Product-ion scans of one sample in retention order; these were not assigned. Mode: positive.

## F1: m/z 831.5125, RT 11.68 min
107.0845 159
125.0955 213
149.0976 252
167.1077 620
185.1181 197
273.1716 999
274.1743 184
287.1874 617
527.3258 156
541.3361 253

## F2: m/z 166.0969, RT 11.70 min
83.0592 96
124.0850 87
125.0829 146
134.9704 96
150.0704 67
156.1471 62
166.0961 999

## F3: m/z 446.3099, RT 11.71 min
106.0636 843
107.0698 164
109.0984 146
121.1001 128
241.0390 158
412.3231 583
413.3206 114
444.2293 104
444.3768 124
446.3077 999

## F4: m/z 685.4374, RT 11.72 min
87.0542 49
235.2075 44
299.2606 130
548.5084 321
549.5024 58
597.5170 49
619.4902 61
682.5614 54
683.4895 117
685.4397 999

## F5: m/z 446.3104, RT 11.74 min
106.0639 999
107.0704 163
187.0357 165
245.1558 76
384.2914 106
412.3243 470
413.3279 91
426.3715 108
444.3836 260
446.3106 724

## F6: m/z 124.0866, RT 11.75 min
83.0588 15
101.9460 15
116.9676 8
124.0864 999

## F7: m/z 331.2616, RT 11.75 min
136.0954 55
159.1101 52
207.1267 83
214.8772 54
221.8715 52
286.3011 52
308.8957 55
311.3095 55
312.2004 52
331.2628 999

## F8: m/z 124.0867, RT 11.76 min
123.0488 15
123.0912 100
123.9679 38
124.0383 236
124.0865 999

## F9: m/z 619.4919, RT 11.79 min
264.2712 127
265.2709 74
321.2390 75
334.2464 47
600.4562 38
604.5977 99
616.4641 74
617.4785 99
617.5558 145
619.4907 999

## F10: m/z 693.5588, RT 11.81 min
548.5002 124
549.5104 233
551.5037 172
552.5318 985
553.5392 470
690.5065 148
690.5471 143
691.5016 168
691.5438 178
693.5629 999

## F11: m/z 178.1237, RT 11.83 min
119.0473 100
171.9441 50
178.1252 999

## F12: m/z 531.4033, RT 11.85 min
119.0892 14
133.1019 15
203.0717 21
304.2278 15
363.3223 21
513.4083 16
528.4091 16
529.3588 20
529.3975 23
531.4038 999

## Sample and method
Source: Mus musculus
Acquired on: maXis
Strain: C57Bl/6
Method: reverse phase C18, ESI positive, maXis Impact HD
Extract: ethanol-water (9:1)
Material: feces
Time: 6 months
Health: no IgA
Antibiotics: none
Treatment: normal chow diet
Genotype: Iga knockout
Title: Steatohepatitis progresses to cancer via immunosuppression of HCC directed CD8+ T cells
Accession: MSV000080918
